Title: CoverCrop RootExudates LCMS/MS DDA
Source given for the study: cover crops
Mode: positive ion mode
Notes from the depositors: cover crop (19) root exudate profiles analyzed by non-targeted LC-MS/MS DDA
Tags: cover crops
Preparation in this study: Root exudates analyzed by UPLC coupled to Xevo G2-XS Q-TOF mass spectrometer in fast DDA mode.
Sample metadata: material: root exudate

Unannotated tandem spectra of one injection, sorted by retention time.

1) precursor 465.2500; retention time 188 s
164.029  0.29,
250.077  0.39,
308.081  0.51,
320.083  0.37,
324.335  0.38,
336.160  0.55,
349.145  0.45,
350.102  0.35,
393.249  1.00,
422.196  0.31

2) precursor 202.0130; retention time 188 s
55.053  0.05,
83.088  0.05,
95.086  0.06,
131.059  0.45,
132.063  0.08,
143.092  0.07,
173.115  0.13,
175.033  1.00,
176.032  0.07,
176.046  0.11

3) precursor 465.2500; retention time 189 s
195.068  0.29,
283.132  0.41,
301.140  0.31,
393.250  1.00,
394.260  0.33,
401.172  0.28,
405.252  0.57,
419.194  0.29,
420.233  0.41,
460.254  0.42

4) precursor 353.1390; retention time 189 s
114.093  0.71,
120.061  0.66,
137.031  0.67,
172.046  0.63,
181.084  0.52,
194.043  0.70,
204.181  0.54,
225.122  1.00,
281.144  0.82,
281.159  0.93

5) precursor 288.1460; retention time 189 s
81.073  0.57,
83.086  1.00,
114.092  0.71,
170.106  0.54,
196.099  0.72,
199.116  0.66,
218.085  0.51,
240.159  0.57,
245.154  0.80,
273.002  0.69

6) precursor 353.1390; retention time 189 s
114.090  1.00,
114.099  0.52,
128.072  0.38,
178.130  0.54,
209.033  0.32,
225.111  0.45,
225.124  0.56,
230.143  0.30,
281.147  0.49,
308.152  0.31

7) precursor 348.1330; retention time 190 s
112.123  1.00,
147.029  0.57,
175.090  0.62,
219.091  0.57,
224.994  0.76,
239.135  0.62,
243.197  0.63,
260.998  0.68,
266.094  0.57,
302.135  0.65

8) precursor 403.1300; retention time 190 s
128.067  0.78,
132.091  0.77,
171.129  0.86,
201.066  0.73,
226.113  0.81,
321.358  0.98,
322.103  0.67,
324.193  1.00,
367.229  0.83,
387.113  0.92

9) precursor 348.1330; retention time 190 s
99.009  0.52,
160.133  0.67,
216.984  0.47,
261.135  0.57,
279.084  0.55,
287.151  1.00,
290.214  0.45,
305.158  0.52,
330.155  0.81,
330.202  0.51

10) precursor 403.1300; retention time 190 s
155.016  0.65,
187.080  0.56,
203.111  0.83,
272.092  0.67,
293.154  0.52,
300.058  0.83,
321.078  0.67,
345.145  1.00,
345.166  0.67,
385.132  0.75

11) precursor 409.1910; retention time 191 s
98.104  0.53,
120.085  0.74,
184.078  0.53,
222.162  0.52,
266.186  0.81,
282.177  0.67,
293.145  0.56,
392.160  1.00,
392.209  0.55,
392.224  0.56

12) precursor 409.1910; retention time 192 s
147.083  0.17,
152.113  0.21,
177.072  0.18,
183.120  0.29,
201.128  0.27,
210.122  0.18,
237.135  0.25,
281.164  0.18,
282.189  0.17,
409.195  1.00

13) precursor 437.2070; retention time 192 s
195.088  0.18,
228.161  0.25,
276.029  0.32,
276.049  0.19,
276.175  0.20,
281.146  1.00,
293.145  0.32,
319.102  0.22,
339.119  0.19,
347.163  0.18

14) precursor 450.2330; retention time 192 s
228.016  0.21,
235.116  0.17,
306.107  0.18,
391.238  0.21,
393.251  0.98,
405.244  0.47,
405.259  0.17,
406.254  0.21,
407.262  1.00,
450.231  0.68

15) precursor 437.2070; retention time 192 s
174.044  0.41,
179.079  0.77,
181.101  0.41,
201.041  0.39,
263.134  0.38,
277.123  0.40,
281.064  0.51,
281.140  1.00,
281.158  0.66,
293.152  0.68

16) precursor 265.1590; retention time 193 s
69.046  0.44,
110.063  0.38,
127.050  0.42,
137.068  0.34,
139.071  0.41,
149.026  0.45,
167.117  0.68,
183.042  1.00,
183.078  0.65,
191.029  0.41

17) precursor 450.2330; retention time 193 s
112.114  0.19,
242.021  0.13,
306.181  0.12,
393.245  1.00,
393.267  0.18,
405.253  0.57,
407.207  0.10,
407.256  0.10,
432.206  0.14,
450.232  0.26

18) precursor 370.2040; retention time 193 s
113.073  0.18,
114.092  1.00,
115.099  0.17,
182.153  0.38,
210.148  0.88,
216.177  0.20,
226.146  0.27,
227.149  0.20,
240.128  0.22,
370.203  0.24

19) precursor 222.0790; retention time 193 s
81.046  0.06,
95.059  0.06,
95.065  0.12,
123.056  0.22,
141.065  1.00

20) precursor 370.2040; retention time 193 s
112.078  0.22,
114.093  1.00,
128.073  0.35,
140.071  0.19,
208.139  0.21,
209.167  0.30,
210.147  0.36,
210.156  0.75,
226.146  0.71,
352.210  0.18

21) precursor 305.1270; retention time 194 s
91.055  0.16,
160.068  0.12,
162.130  0.13,
173.026  0.10,
178.089  0.18,
188.117  0.13,
206.079  0.16,
224.081  0.16,
224.095  1.00,
260.157  0.19

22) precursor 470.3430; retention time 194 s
100.117  1.00,
183.054  0.72,
227.173  0.54,
262.111  0.68,
263.195  0.67,
279.032  0.56,
284.009  0.62,
354.238  0.55,
357.284  0.74,
453.214  0.60

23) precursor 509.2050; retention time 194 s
182.083  0.57,
203.109  0.41,
246.095  0.39,
257.174  0.38,
285.142  0.63,
297.161  0.36,
353.166  0.35,
395.273  1.00,
491.320  0.38,
492.239  0.55

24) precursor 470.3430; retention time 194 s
137.073  0.62,
149.072  0.66,
244.217  0.70,
326.281  0.70,
343.308  0.86,
357.299  0.76,
386.990  1.00,
452.364  0.55,
453.336  0.94,
453.353  0.74

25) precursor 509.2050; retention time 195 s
70.063  0.69,
187.150  0.65,
190.128  0.65,
299.109  0.69,
309.069  0.66,
332.097  0.74,
365.181  0.73,
395.257  1.00,
465.200  0.71,
465.218  0.71

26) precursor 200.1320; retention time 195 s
72.939  0.13,
83.087  0.13,
112.116  0.16,
119.052  0.10,
127.052  0.16,
154.068  0.20,
157.090  1.00,
158.092  0.29,
158.104  0.22,
200.131  0.11

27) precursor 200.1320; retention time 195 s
81.063  0.06,
96.964  0.05,
101.036  0.06,
115.065  0.09,
117.942  0.09,
154.058  0.05,
156.079  0.12,
157.088  1.00,
158.087  0.11,
158.102  0.09

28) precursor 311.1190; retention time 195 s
112.113  0.52,
112.120  0.13,
117.074  0.13,
121.031  0.13,
121.085  0.17,
149.026  0.13,
189.005  1.00,
228.175  0.13,
230.030  0.21,
252.102  0.15

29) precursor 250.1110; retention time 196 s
79.056  0.57,
98.098  0.13,
104.050  0.12,
106.065  0.33,
107.048  0.47,
107.056  0.22,
132.042  0.49,
132.048  0.20,
135.046  1.00,
150.059  0.24

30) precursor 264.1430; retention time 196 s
83.094  0.21,
112.111  0.24,
114.130  1.00,
136.078  0.35,
147.040  0.28,
149.028  0.18,
165.032  0.36,
183.040  0.21,
183.111  0.17,
218.174  0.23

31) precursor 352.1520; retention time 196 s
154.083  0.16,
179.077  0.33,
189.062  0.20,
230.094  0.16,
244.107  0.27,
250.099  0.17,
293.150  1.00,
334.124  0.15,
334.203  0.18,
335.140  0.16

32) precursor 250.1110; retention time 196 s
77.039  0.15,
79.055  0.43,
81.071  0.33,
98.096  0.43,
106.066  0.25,
106.072  0.14,
107.051  0.69,
135.044  1.00,
186.130  0.20,
204.138  0.17

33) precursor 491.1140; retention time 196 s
311.081  0.04,
313.072  0.04,
329.085  1.00,
330.089  0.14,
474.188  0.05

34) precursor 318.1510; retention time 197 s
99.051  0.08,
133.074  0.12,
190.100  0.46,
193.006  0.15,
193.019  0.21,
232.030  0.09,
236.102  1.00,
236.995  0.40,
237.007  0.20,
237.103  0.12

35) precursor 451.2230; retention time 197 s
114.095  0.17,
120.082  0.13,
169.066  0.13,
292.987  0.15,
334.135  0.13,
353.014  0.15,
397.094  0.12,
405.151  0.19,
407.269  1.00,
408.275  0.12

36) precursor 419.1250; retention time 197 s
199.084  0.39,
215.052  1.00,
215.062  0.72,
216.043  0.37,
234.079  0.44,
274.136  0.31,
292.135  0.34,
293.156  0.52,
318.094  0.34,
402.258  0.37

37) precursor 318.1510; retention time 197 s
133.080  0.17,
190.097  0.28,
193.009  0.31,
200.079  0.14,
208.113  0.11,
214.095  0.11,
218.993  0.13,
236.048  0.09,
236.103  1.00,
236.998  0.68

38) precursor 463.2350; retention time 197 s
70.064  0.18,
108.080  1.00,
109.083  0.12,
190.119  0.72,
190.130  0.46,
253.181  0.19,
280.165  0.16,
409.223  0.13,
409.249  0.13,
410.236  0.12

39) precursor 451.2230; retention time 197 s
120.081  0.20,
204.980  0.26,
218.121  0.34,
317.164  0.21,
389.210  0.21,
407.248  0.40,
407.266  1.00,
408.264  0.56,
408.289  0.22,
434.273  0.22

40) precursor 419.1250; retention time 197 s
149.017  0.06,
164.999  0.08,
173.133  0.06,
215.055  1.00,
234.011  0.08,
286.074  0.07,
291.034  0.06,
305.046  0.06,
376.227  0.06,
384.166  0.07

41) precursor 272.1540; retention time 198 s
81.068  0.28,
98.097  0.44,
112.108  0.16,
112.120  0.21,
119.086  0.17,
125.060  0.18,
126.092  1.00,
136.081  0.22,
144.100  0.18,
190.102  0.18

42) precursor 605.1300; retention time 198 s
290.170  0.36,
307.099  0.15,
342.193  0.17,
387.213  0.16,
411.162  0.16,
443.099  1.00,
444.104  0.16,
467.110  0.21,
517.163  0.25,
583.769  0.19

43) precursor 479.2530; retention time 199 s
112.080  0.68,
149.021  0.84,
236.102  0.77,
255.104  0.71,
278.166  0.96,
284.140  0.80,
337.179  0.56,
384.127  0.68,
416.057  1.00,
434.262  0.59

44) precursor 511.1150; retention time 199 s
129.068  0.53,
215.051  1.00,
303.153  0.41,
306.214  0.62,
338.002  0.47,
359.098  0.68,
361.055  0.80,
394.171  0.81,
493.182  0.43,
494.253  0.44

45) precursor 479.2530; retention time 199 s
122.111  0.32,
149.022  0.23,
296.092  0.23,
298.187  0.22,
304.128  0.23,
374.144  0.23,
435.257  0.17,
438.952  0.34,
461.250  0.18,
479.253  1.00

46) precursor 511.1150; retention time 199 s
261.129  0.53,
314.087  0.76,
359.103  0.97,
408.170  0.52,
418.175  1.00,
423.086  0.65,
429.116  0.65,
468.228  0.51,
476.162  0.57,
493.188  0.57

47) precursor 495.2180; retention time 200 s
171.070  0.68,
182.084  0.58,
253.167  0.62,
296.199  0.66,
327.115  0.55,
349.188  0.70,
423.260  0.86,
469.181  1.00,
477.196  0.70,
477.222  0.55

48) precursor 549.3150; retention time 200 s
108.050  0.49,
143.119  0.47,
177.035  0.65,
293.165  0.46,
393.252  0.99,
423.125  0.68,
433.190  0.47,
469.225  0.54,
531.267  1.00,
532.225  0.51

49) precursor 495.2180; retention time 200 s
149.028  0.73,
240.088  0.82,
243.055  0.74,
244.091  0.77,
254.105  1.00,
281.105  0.71,
392.192  0.71,
396.138  0.85,
451.215  1.00,
478.120  0.73

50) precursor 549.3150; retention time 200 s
261.989  0.73,
280.185  1.00,
292.156  0.58,
331.052  0.37,
369.178  0.41,
384.157  0.39,
393.260  0.57,
395.662  0.54,
468.188  0.58,
490.052  0.48

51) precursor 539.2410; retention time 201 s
169.107  0.82,
243.068  1.00,
268.090  0.65,
285.044  0.96,
367.191  0.62,
389.186  0.65,
393.144  0.65,
408.172  0.84,
456.195  0.83,
457.022  0.56

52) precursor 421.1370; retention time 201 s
157.085  0.39,
160.031  0.62,
166.087  0.41,
204.143  1.00,
239.163  0.50,
255.044  0.42,
301.147  0.37,
307.127  0.33,
329.192  0.66,
375.170  0.36

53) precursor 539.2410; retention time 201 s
74.064  0.41,
183.165  0.40,
188.074  0.47,
366.040  0.62,
443.332  0.39,
481.039  0.44,
496.311  0.41,
521.242  1.00,
522.296  0.41,
537.286  0.45

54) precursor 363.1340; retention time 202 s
305.156  1.00,
306.161  0.09

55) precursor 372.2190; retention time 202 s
100.109  0.21,
112.115  0.12,
114.089  1.00,
114.096  0.57,
139.073  0.12,
156.046  0.16,
173.134  0.13,
227.174  0.94,
228.163  0.63,
266.171  0.12

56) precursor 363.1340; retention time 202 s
305.158  1.00,
306.165  0.12

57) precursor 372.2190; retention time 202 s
69.072  0.09,
89.060  0.09,
99.007  0.09,
114.090  1.00,
129.063  0.10,
172.134  0.11,
227.173  0.16,
227.183  0.21,
228.166  0.12,
332.176  0.09

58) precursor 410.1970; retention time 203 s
112.116  0.78,
233.079  0.40,
251.105  0.46,
259.104  0.65,
266.179  0.92,
266.188  0.84,
321.124  0.40,
365.146  1.00,
365.161  0.38,
393.191  0.37

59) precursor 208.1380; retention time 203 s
79.056  0.15,
84.959  1.00,
84.966  0.31,
96.999  0.09,
105.078  0.07,
108.086  0.09,
109.068  0.13,
122.974  0.06,
126.091  0.13,
149.022  0.05

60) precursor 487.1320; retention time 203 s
153.091  0.19,
173.020  0.10,
175.094  0.10,
245.140  0.07,
255.083  1.00,
256.086  0.05,
307.087  0.05,
319.076  0.06,
339.226  0.05,
470.741  0.07
